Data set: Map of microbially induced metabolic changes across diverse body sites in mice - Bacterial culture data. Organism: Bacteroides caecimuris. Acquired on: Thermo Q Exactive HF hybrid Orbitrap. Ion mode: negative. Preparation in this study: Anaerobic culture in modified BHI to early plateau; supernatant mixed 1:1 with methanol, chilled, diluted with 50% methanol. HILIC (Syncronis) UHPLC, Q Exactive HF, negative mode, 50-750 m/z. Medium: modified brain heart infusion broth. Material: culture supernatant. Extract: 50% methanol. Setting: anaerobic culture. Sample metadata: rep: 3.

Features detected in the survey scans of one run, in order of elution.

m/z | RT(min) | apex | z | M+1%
96.960 | 2.64 | 1.6e4 | - | -
88.040 | 2.66 | 7.0e4 | - | -
100.926 | 2.67 | 1.5e4 | - | -
192.066 | 2.68 | 1.0e5 | - | -
83.025 | 2.71 | 5.8e4 | - | -
190.017 | 2.72 | 8.6e4 | - | -
131.054 | 2.72 | 1.3e4 | - | -
260.103 | 2.73 | 1.5e4 | 1 | 16
229.118 | 2.73 | 1.3e4 | - | -
112.040 | 2.76 | 2.7e4 | - | -
190.017 | 2.79 | 1.0e5 | 1 | 6
83.025 | 2.81 | 6.1e4 | - | -
173.925 | 2.81 | 1.8e4 | - | -
57.975 | 2.81 | 1.6e4 | - | -
198.022 | 2.83 | 2.3e4 | - | -
312.835 | 2.85 | 4.9e4 | - | -
146.927 | 2.85 | 1.7e4 | - | -
328.808 | 2.85 | 1.6e4 | - | -
216.087 | 2.86 | 2.4e4 | - | -
178.880 | 2.86 | 1.4e4 | - | -
157.872 | 2.87 | 1.9e4 | - | -
291.082 | 2.87 | 1.3e4 | 1 | 17
100.926 | 2.88 | 1.6e4 | - | -
176.038 | 2.90 | 8.8e4 | 1 | 5
224.802 | 2.90 | 4.4e4 | - | -
198.022 | 2.90 | 3.1e4 | 1 | 10
161.045 | 2.90 | 2.8e4 | - | -
221.949 | 2.90 | 2.2e4 | - | -
153.868 | 2.90 | 1.9e4 | - | -
244.027 | 2.90 | 1.8e4 | - | -
146.927 | 2.90 | 1.5e4 | - | -
117.055 | 2.91 | 4.4e4 | - | -
157.870 | 2.91 | 1.5e4 | - | -
197.056 | 2.92 | 8.3e4 | 1 | 8
313.049 | 2.93 | 2.2e4 | - | -
229.036 | 2.93 | 1.6e4 | - | -
155.873 | 2.95 | 4.7e4 | - | -
116.035 | 2.95 | 3.8e4 | - | -
184.043 | 2.95 | 1.6e4 | - | -
259.074 | 2.96 | 1.2e5 | 1 | 10
132.867 | 2.96 | 7.7e4 | - | -
226.801 | 2.96 | 1.6e4 | - | -
190.011 | 2.96 | 1.3e4 | - | -
134.865 | 2.97 | 2.8e4 | - | -
247.808 | 2.98 | 1.5e4 | - | -
188.056 | 3.00 | 6.6e4 | - | -
188.092 | 3.00 | 3.1e4 | 1 | 13
472.101 | 3.00 | 1.3e4 | 1 | 24
366.092 | 3.01 | 1.5e4 | - | -
146.927 | 3.05 | 1.7e4 | - | -
244.075 | 3.06 | 3.7e4 | 1 | 9
231.043 | 3.06 | 2.1e4 | - | -
118.004 | 3.06 | 1.8e4 | - | -
85.999 | 3.07 | 1.9e4 | - | -
370.973 | 3.10 | 2.2e4 | 1 | 11
100.926 | 3.15 | 1.4e4 | - | -
471.171 | 3.16 | 7.0e4 | 1 | 19
138.019 | 3.17 | 2.3e4 | - | -
160.061 | 3.17 | 1.7e4 | - | -
375.139 | 3.19 | 1.8e4 | - | -
84.990 | 3.20 | 6.7e4 | - | -
311.048 | 3.20 | 4.2e4 | 1 | 11
184.934 | 3.20 | 4.1e4 | 1 | 11
342.986 | 3.20 | 3.6e4 | 1 | 10
312.119 | 3.20 | 3.4e4 | 1 | 12
295.090 | 3.20 | 2.8e4 | - | -
334.100 | 3.20 | 2.4e4 | - | -
245.065 | 3.20 | 2.2e4 | - | -
181.939 | 3.20 | 1.9e4 | - | -
151.996 | 3.20 | 1.6e4 | - | -
146.927 | 3.20 | 1.4e4 | - | -
169.025 | 3.21 | 4.1e4 | - | -
100.926 | 3.21 | 4.0e4 | - | -
100.952 | 3.21 | 1.9e4 | - | -
191.007 | 3.21 | 1.6e4 | - | -
286.014 | 3.21 | 1.4e4 | - | -
257.982 | 3.21 | 1.4e4 | - | -
68.014 | 3.22 | 9.5e4 | - | -
124.001 | 3.22 | 4.4e4 | - | -
135.894 | 3.24 | 8.6e4 | - | -
139.944 | 3.24 | 7.9e4 | - | -
110.035 | 3.24 | 4.4e4 | - | -
100.914 | 3.24 | 2.5e4 | - | -
137.891 | 3.24 | 2.2e4 | - | -
347.108 | 3.24 | 1.4e4 | - | -
89.040 | 3.25 | 5.2e4 | - | -
115.943 | 3.25 | 2.4e4 | - | -
128.928 | 3.25 | 2.1e4 | - | -
144.955 | 3.25 | 1.8e4 | - | -
110.024 | 3.25 | 1.7e4 | - | -
251.921 | 3.25 | 1.7e4 | - | -
462.171 | 3.25 | 1.3e4 | - | -
361.087 | 3.26 | 6.4e4 | 1 | 11
214.107 | 3.26 | 3.9e4 | - | -
244.847 | 3.26 | 3.5e4 | - | -
132.900 | 3.26 | 3.2e4 | - | -
363.103 | 3.26 | 2.2e4 | - | -
89.008 | 3.26 | 1.9e4 | - | -
291.071 | 3.26 | 1.7e4 | - | -
303.118 | 3.26 | 1.7e4 | - | -
198.863 | 3.26 | 1.3e4 | - | -
244.058 | 3.26 | 1.3e4 | - | -
117.919 | 3.27 | 1.0e5 | - | -
118.022 | 3.27 | 5.6e4 | - | -
234.819 | 3.27 | 4.6e4 | - | -
312.835 | 3.27 | 3.8e4 | - | -
194.905 | 3.27 | 3.0e4 | - | -
201.858 | 3.27 | 2.7e4 | - | -
146.927 | 3.27 | 2.7e4 | - | -
229.032 | 3.27 | 2.6e4 | - | -
144.890 | 3.27 | 1.7e4 | - | -
182.988 | 3.27 | 1.6e4 | - | -
442.911 | 3.27 | 1.4e4 | - | -
236.816 | 3.27 | 1.3e4 | - | -
502.166 | 3.27 | 1.3e4 | - | -
297.732 | 3.27 | 1.3e4 | - | -
115.944 | 3.28 | 2.0e4 | - | -
144.955 | 3.28 | 1.5e4 | - | -
144.959 | 3.29 | 5.4e4 | - | -
469.155 | 3.29 | 2.4e4 | 1 | 21
319.077 | 3.29 | 1.8e4 | - | -
115.897 | 3.30 | 1.9e4 | - | -
186.954 | 3.30 | 1.9e4 | - | -
89.018 | 3.30 | 1.4e4 | - | -
100.926 | 3.31 | 2.5e4 | - | -
189.949 | 3.32 | 5.5e4 | - | -
102.937 | 3.32 | 4.1e4 | - | -
245.982 | 3.32 | 2.8e4 | - | -
263.102 | 3.32 | 1.8e4 | - | -
89.008 | 3.34 | 7.9e4 | - | -
230.102 | 3.34 | 3.6e4 | - | -
204.050 | 3.34 | 2.6e4 | - | -
219.106 | 3.34 | 1.9e4 | - | -
261.063 | 3.34 | 1.8e4 | - | -
455.140 | 3.35 | 2.1e4 | 1 | 24
309.108 | 3.35 | 2.1e4 | - | -
89.029 | 3.35 | 1.4e4 | - | -
117.919 | 3.36 | 8.6e4 | - | -
89.040 | 3.36 | 8.1e4 | - | -
100.952 | 3.36 | 4.1e4 | - | -
310.103 | 3.36 | 2.1e4 | - | -
115.943 | 3.36 | 1.9e4 | - | -
337.100 | 3.36 | 1.9e4 | - | -
293.074 | 3.36 | 1.8e4 | - | -
186.954 | 3.36 | 1.8e4 | - | -
353.134 | 3.36 | 1.4e4 | - | -
243.043 | 3.38 | 1.5e4 | - | -
325.139 | 3.38 | 1.3e4 | - | -
89.008 | 3.39 | 9.2e4 | - | -
100.914 | 3.39 | 4.9e4 | - | -
115.897 | 3.39 | 2.3e4 | - | -
89.028 | 3.39 | 2.0e4 | - | -
190.947 | 3.39 | 1.3e4 | - | -
118.004 | 3.40 | 1.2e5 | 1 | 3
275.102 | 3.40 | 1.2e5 | 1 | 16
89.031 | 3.40 | 1.8e4 | - | -
323.084 | 3.40 | 1.7e4 | - | -
279.058 | 3.40 | 1.5e4 | - | -
186.954 | 3.41 | 1.9e4 | - | -
89.019 | 3.42 | 2.1e4 | - | -
89.040 | 3.44 | 1.0e5 | - | -
89.008 | 3.45 | 1.0e5 | 1 | 4
149.027 | 3.45 | 6.7e4 | - | -
109.999 | 3.45 | 3.0e4 | - | -
89.030 | 3.45 | 1.5e4 | - | -
214.090 | 3.46 | 5.5e4 | - | -
121.981 | 3.46 | 3.4e4 | - | -
256.936 | 3.46 | 3.1e4 | - | -
213.888 | 3.46 | 2.1e4 | - | -
250.071 | 3.46 | 1.9e4 | - | -
246.846 | 3.46 | 1.8e4 | - | -
189.952 | 3.46 | 1.4e4 | - | -
298.941 | 3.47 | 1.2e5 | - | -
243.097 | 3.47 | 6.3e4 | 1 | 9
329.134 | 3.47 | 5.6e4 | 1 | 18
373.106 | 3.47 | 3.7e4 | 1 | 17
212.055 | 3.47 | 3.2e4 | - | -
157.025 | 3.47 | 2.6e4 | - | -
187.021 | 3.47 | 1.9e4 | - | -
180.878 | 3.47 | 1.5e4 | - | -
380.712 | 3.47 | 1.5e4 | - | -
215.885 | 3.47 | 1.3e4 | - | -
325.100 | 3.47 | 1.3e4 | - | -
318.736 | 3.48 | 6.4e4 | - | -
224.802 | 3.48 | 5.0e4 | - | -
100.926 | 3.48 | 4.1e4 | - | -
287.745 | 3.48 | 1.8e4 | - | -
186.954 | 3.48 | 1.5e4 | - | -
115.944 | 3.48 | 1.3e4 | - | -
226.829 | 3.49 | 6.5e4 | - | -
247.808 | 3.49 | 4.4e4 | - | -
249.807 | 3.49 | 2.4e4 | - | -
244.849 | 3.49 | 1.8e4 | - | -
226.801 | 3.49 | 1.8e4 | - | -
289.742 | 3.49 | 1.5e4 | - | -
216.087 | 3.50 | 1.5e4 | - | -
115.897 | 3.50 | 1.4e4 | - | -
158.045 | 3.50 | 1.3e4 | - | -
100.926 | 3.52 | 3.5e4 | - | -
266.063 | 3.52 | 3.3e4 | - | -
